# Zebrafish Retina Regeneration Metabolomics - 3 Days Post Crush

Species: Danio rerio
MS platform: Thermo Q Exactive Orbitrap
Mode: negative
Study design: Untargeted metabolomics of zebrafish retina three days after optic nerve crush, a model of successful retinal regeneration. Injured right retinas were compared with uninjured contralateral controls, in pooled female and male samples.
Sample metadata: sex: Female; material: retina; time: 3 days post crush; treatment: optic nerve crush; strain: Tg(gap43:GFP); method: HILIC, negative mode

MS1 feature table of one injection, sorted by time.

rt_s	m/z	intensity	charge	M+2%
236	337.797	1.4e5	-	-
236	210.842	1.3e5	-	-
236	257.820	8.4e4	-	-
236	255.823	7.1e4	-	-
236	270.799	6.8e4	-	-
236	96.921	6.4e4	-	-
236	108.901	4.2e4	-	-
237	150.886	2.4e5	-	-
237	268.802	1.1e5	-	-
237	315.894	5.6e4	-	-
237	208.145	4.7e4	-	-
239	214.884	3.4e4	-	-
239	127.049	2.9e4	-	-
240	96.969	2.0e5	-	-
240	342.799	9.0e4	-	-
240	146.053	4.5e4	-	-
240	184.937	4.0e4	-	-
240	330.920	3.9e4	-	-
240	328.169	3.8e4	-	-
240	221.182	3.7e4	-	-
240	152.002	3.7e4	-	-
241	338.796	1.5e5	-	-
241	173.829	5.5e4	-	-
241	247.797	5.1e4	-	-
241	212.880	3.5e4	-	-
241	312.990	3.2e4	-	-
244	170.082	1.6e5	-	-
244	208.845	9.2e4	-	-
244	212.839	6.9e4	-	-
244	143.991	3.9e4	-	-
244	144.020	3.7e4	-	-
244	149.060	3.4e4	-	-
244	170.090	2.9e4	-	-
244	167.065	2.8e4	-	-
245	322.023	1.1e5	-	-
245	213.926	1.1e5	-	-
245	270.943	8.6e4	-	-
245	403.982	5.2e4	-	-
245	325.820	3.7e4	-	-
245	187.134	3.4e4	-	-
246	346.067	9.4e4	-	-
246	266.804	7.8e4	-	-
246	245.800	6.4e4	-	-
246	287.970	5.3e4	-	-
246	272.940	5.2e4	-	-
246	294.988	5.2e4	-	-
246	317.831	5.1e4	-	-
246	214.880	3.7e4	-	-
246	324.020	3.3e4	-	-
246	125.024	2.8e4	-	-
246	127.873	2.6e4	-	-
247	292.881	8.6e4	-	-
247	209.823	7.1e4	-	-
247	144.056	6.1e4	-	-
247	312.014	5.9e4	-	-
247	178.844	4.2e4	-	-
247	192.955	3.1e4	-	-
248	112.003	4.0e4	-	-
248	221.082	3.0e4	-	-
249	156.925	5.9e4	-	-
249	116.940	5.8e4	-	-
249	275.037	5.2e4	-	-
249	212.887	5.0e4	-	-
249	267.074	3.0e4	-	-
250	174.828	3.9e4	-	-
250	143.034	3.6e4	-	-
250	133.923	3.0e4	-	-
251	315.834	7.3e4	-	-
251	186.887	5.5e4	-	-
251	141.055	3.5e4	-	-
252	191.858	7.5e4	-	-
252	212.929	5.9e4	-	-
252	216.880	4.7e4	-	-
252	141.020	3.1e4	-	-
253	131.956	5.6e4	-	-
253	247.171	2.8e4	-	-
254	166.834	1.9e5	-	-
254	189.882	9.6e4	-	-
254	138.859	4.4e4	-	-
254	158.910	3.9e4	-	-
254	146.863	2.8e4	-	-
254	348.843	2.8e4	-	-
254	174.964	2.8e4	-	-
255	136.862	2.2e5	-	-
255	193.854	4.6e4	-	-
255	207.790	3.3e4	-	-
255	166.050	2.6e4	-	-
257	166.836	1.6e5	-	-
257	341.797	3.5e4	-	-
258	213.880	2.5e5	-	-
258	189.861	1.2e5	-	-
258	212.929	6.7e4	-	-
258	205.160	3.6e4	-	-
258	158.090	2.9e4	-	-
259	164.837	1.9e5	-	-
259	350.851	1.2e5	-	-
259	168.043	1.1e5	-	-
259	168.832	6.9e4	-	-
259	140.011	4.5e4	-	-
259	191.092	4.3e4	-	-
259	124.006	4.2e4	-	-
260	187.884	1.4e5	-	-
260	172.831	5.2e4	-	-
260	212.021	4.5e4	-	-
261	175.001	1.3e5	-	-
261	116.941	5.2e4	-	-
261	144.866	4.9e4	-	-
261	132.056	3.5e4	-	-
261	136.898	3.1e4	-	-
262	290.884	1.1e5	-	-
262	215.877	9.8e4	-	-
262	174.829	5.7e4	-	-
262	352.848	5.3e4	-	-
262	368.861	5.0e4	-	-
262	257.961	4.5e4	-	-
262	155.065	3.2e4	-	-
262	277.181	2.7e4	-	-
263	398.900	5.9e4	-	-
263	135.056	3.3e4	-	-
264	170.833	2.1e5	-	-
264	132.923	1.9e5	-	-
264	168.836	1.4e5	-	-
264	172.830	1.1e5	-	-
264	209.787	4.1e4	-	-
264	146.863	3.1e4	-	-
264	465.010	3.0e4	-	-
265	192.856	1.7e5	-	-
265	434.862	1.4e5	1	-
265	168.890	1.3e5	-	-
265	265.853	6.7e4	-	-
265	316.983	5.4e4	-	-
265	463.013	3.9e4	-	-
265	294.943	3.8e4	-	-
265	212.880	3.6e4	-	-
265	128.870	3.5e4	-	-
267	256.962	2.1e5	-	-
267	312.899	1.7e5	-	-
267	314.929	1.5e5	-	-
267	293.892	1.4e5	-	-
267	334.939	1.2e5	-	-
267	392.906	1.0e5	-	-
267	170.887	8.5e4	-	-
267	370.924	6.9e4	-	-
267	293.946	5.6e4	-	-
267	512.839	5.4e4	-	-
267	410.818	5.2e4	-	-
267	173.045	4.0e4	-	-
267	116.920	4.0e4	-	-
267	183.102	3.0e4	-	-
267	427.842	2.7e4	-	-
268	132.923	1.9e5	-	-
268	234.922	1.9e5	-	-
268	174.946	1.4e5	-	-
268	374.895	1.2e5	-	-
268	294.889	8.2e4	-	-
268	92.024	4.2e4	-	-
268	325.820	4.0e4	-	-
268	130.095	4.0e4	-	-
268	127.049	3.0e4	-	-
269	237.953	1.1e5	-	-
269	136.936	3.1e4	-	-
269	130.058	3.1e4	-	-
270	287.912	2.5e5	-	-
270	211.931	1.3e5	-	-
270	369.872	1.3e5	-	-
270	289.909	1.1e5	-	-
270	196.025	9.6e4	-	-
270	442.868	8.4e4	-	-
270	290.906	6.7e4	-	-
270	128.998	4.0e4	-	-
270	116.071	3.2e4	-	-
271	165.022	1.5e5	-	-
271	157.005	1.2e5	-	-
271	212.929	1.1e5	-	-
271	87.019	8.7e4	-	-
271	289.993	8.4e4	-	-
271	120.016	7.3e4	-	-
271	233.979	6.5e4	-	-
271	222.044	5.2e4	-	-
271	174.962	5.1e4	-	-
271	102.956	4.6e4	-	-
271	126.019	2.8e4	-	-
271	201.113	2.8e4	-	-
272	196.994	2.1e5	-	-
272	218.963	1.8e5	-	-
272	156.912	1.4e5	-	-
272	268.902	1.3e5	-	-
272	68.013	9.7e4	-	-
272	162.077	6.7e4	-	-
272	197.048	6.2e4	-	-
272	180.037	5.9e4	-	-
272	294.988	5.7e4	-	-
272	137.046	5.6e4	-	-
272	112.922	5.2e4	-	-
272	139.050	4.8e4	-	-
272	444.865	4.6e4	-	-
272	158.910	4.5e4	-	-
272	208.950	3.5e4	-	-
272	231.087	3.2e4	-	-
272	142.040	3.1e4	-	-
273	107.024	2.2e5	-	-
273	242.080	1.7e5	-	-
273	428.839	1.6e5	1	-
273	346.879	1.3e5	-	-
273	237.953	1.2e5	-	-
273	135.029	9.6e4	-	-
273	332.941	6.1e4	-	-
273	179.997	5.5e4	-	-
273	230.917	5.4e4	-	-
273	252.925	4.8e4	-	-
273	413.930	4.5e4	-	-
273	330.957	4.1e4	-	-
273	262.990	3.8e4	-	-
273	315.928	3.7e4	-	-
273	212.936	3.5e4	-	-
273	379.253	3.1e4	-	-
273	187.107	2.8e4	-	-
274	240.946	4.7e4	-	-
274	144.020	3.7e4	-	-
274	267.850	3.4e4	-	-
274	271.999	3.3e4	-	-
274	186.158	3.2e4	-	-
274	508.814	3.0e4	-	-
274	366.877	2.5e4	-	-
275	170.091	6.4e4	-	-
275	178.972	5.1e4	-	-
275	424.857	3.8e4	-	-
275	323.962	3.7e4	-	-
275	135.019	2.9e4	-	-
275	145.013	2.8e4	-	-
275	312.936	2.8e4	-	-
275	200.119	2.7e4	-	-
276	270.004	6.0e4	-	-
276	270.899	5.1e4	-	-
276	155.004	4.8e4	-	-
276	136.015	3.3e4	-	-
276	157.872	3.0e4	-	-
276	410.828	2.4e4	-	-
277	234.959	5.3e4	-	-
277	448.847	4.7e4	-	-
277	197.994	2.9e4	-	-
278	250.982	2.2e5	-	-
278	328.960	9.0e4	-	-
278	258.974	7.5e4	-	-
278	372.866	6.1e4	-	-
278	259.972	5.7e4	-	-
278	315.931	4.2e4	-	-
278	310.957	4.2e4	-	-
278	316.928	3.4e4	-	-
278	225.062	2.0e4	-	-
279	237.953	1.6e5	-	-
279	300.022	1.0e5	-	-
279	252.979	8.7e4	-	-
279	278.001	7.8e4	-	-
279	430.836	7.2e4	-	-
279	210.938	6.0e4	-	-
279	317.942	4.8e4	-	-
279	149.060	3.5e4	-	-
279	396.932	3.5e4	-	-
280	101.980	3.0e4	-	-
282	192.958	1.2e5	-	-
282	353.944	5.1e4	-	-
282	194.955	3.8e4	-	-
282	242.967	3.4e4	-	-
282	209.004	3.4e4	-	-
282	172.831	3.1e4	-	-
282	218.999	2.7e4	-	-
282	429.930	2.4e4	-	-
283	220.996	7.4e4	-	-
283	435.947	3.9e4	-	-
283	160.911	3.1e4	-	-
284	125.899	1.4e5	-	-
284	125.898	1.0e5	-	-
284	137.891	4.8e4	-	-
284	302.964	4.8e4	-	-
284	127.896	4.0e4	-	-
284	115.948	2.7e4	-	-
284	234.982	2.0e4	-	-
285	220.960	1.1e5	-	-
285	303.962	5.2e4	-	-
285	116.920	4.0e4	-	-
285	215.981	2.9e4	-	-
285	295.930	2.4e4	-	-
285	511.934	2.3e4	-	-
285	187.134	2.0e4	-	-
285	123.044	1.5e4	-	-
286	232.870	1.5e5	-	-
286	177.968	1.0e5	-	-
286	446.906	9.2e4	-	-
286	293.933	6.0e4	-	-
286	222.956	5.8e4	-	-
286	216.979	3.7e4	-	-
286	369.919	3.2e4	-	-
286	292.935	3.0e4	-	-
286	163.076	2.9e4	-	-
286	530.904	2.8e4	-	-
286	208.825	2.5e4	-	-
286	412.934	2.2e4	-	-
287	447.903	1.8e5	-	-
287	448.901	1.6e5	-	-
287	221.958	1.4e5	-	-
287	392.966	1.2e5	-	-
287	160.935	1.2e5	-	-
287	240.969	6.7e4	-	-
287	100.925	3.7e4	-	-
287	190.986	3.3e4	-	-
287	410.939	3.0e4	-	-
287	207.952	2.5e4	-	-
287	425.855	2.3e4	-	-
287	175.962	2.2e4	-	-
289	233.867	8.2e4	-	-
289	449.899	7.1e4	-	-
289	211.919	5.2e4	-	-
289	238.836	5.1e4	-	-
289	529.906	4.1e4	-	-
289	214.924	3.6e4	-	-
289	423.859	3.6e4	-	-
289	411.936	3.4e4	-	-
289	433.888	2.7e4	-	-
289	294.832	2.7e4	-	-
289	139.039	2.5e4	-	-
289	163.003	1.8e4	-	-
290	212.928	7.6e4	-	-
290	229.930	3.2e4	-	-
290	158.911	3.1e4	-	-
290	400.978	2.4e4	-	-
290	162.086	2.1e4	-	-
291	158.942	5.6e4	-	-
291	264.855	5.4e4	-	-
291	119.932	3.4e4	-	-
291	274.918	3.2e4	-	-
292	318.981	3.0e4	-	-
292	152.043	2.4e4	-	-
292	317.983	2.2e4	-	-
293	366.822	5.0e4	-	-
293	116.936	2.7e4	-	-
294	194.910	4.3e4	-	-
295	348.866	2.1e5	-	-
295	125.024	4.2e4	-	-
295	166.993	2.0e4	-	-
296	368.818	2.7e4	-	-
296	203.056	2.1e4	-	-
296	160.911	2.0e4	-	-
297	427.842	2.8e4	-	-
297	127.033	2.7e4	-	-
297	124.039	2.3e4	-	-
298	291.894	9.7e4	-	-
298	158.988	4.8e4	-	-
298	289.909	4.8e4	-	-
298	132.056	2.7e4	-	-
298	153.055	2.4e4	-	-
298	328.960	2.3e4	-	-
299	365.890	2.6e4	-	-
300	408.871	4.8e4	-	-
301	332.954	3.4e4	-	-
301	127.003	2.4e4	-	-
302	352.859	8.7e4	-	-
302	167.065	4.4e4	-	-
302	330.902	4.0e4	-	-
302	119.036	3.6e4	-	-
302	410.828	3.0e4	-	-
302	336.952	2.3e4	-	-
303	333.952	3.5e4	-	-
303	179.071	2.8e4	-	-
303	284.991	2.4e4	-	-
303	162.086	2.2e4	-	-
304	144.923	1.1e5	-	-
304	174.992	4.9e4	-	-
304	157.994	3.0e4	-	-
304	208.950	3.0e4	-	-
304	168.043	2.0e4	-	-
305	105.018	2.0e5	-	-
305	171.019	1.2e5	-	-
305	142.974	4.8e4	-	-
305	218.963	4.3e4	-	-
305	429.839	4.0e4	-	-
305	270.936	3.7e4	-	-
305	159.893	3.0e4	-	-
305	225.062	2.8e4	-	-
305	234.970	1.9e4	-	-
306	287.912	1.2e5	-	-
306	91.003	2.8e4	-	-
306	303.962	2.4e4	-	-
306	294.180	2.3e4	-	-
307	132.953	6.6e4	-	-
307	370.924	5.6e4	-	-
307	292.935	2.9e4	-	-
307	172.961	2.9e4	-	-
307	90.009	2.7e4	-	-
307	147.092	2.6e4	-	-
308	194.910	4.5e4	-	-
308	428.785	1.8e4	-	-
309	99.925	2.0e5	-	-
309	446.850	5.3e4	-	-
309	135.103	4.5e4	-	-
309	346.879	4.4e4	-	-
309	450.881	3.6e4	-	-
309	468.838	3.5e4	-	-
309	142.050	2.6e4	-	-
309	254.949	2.3e4	-	-
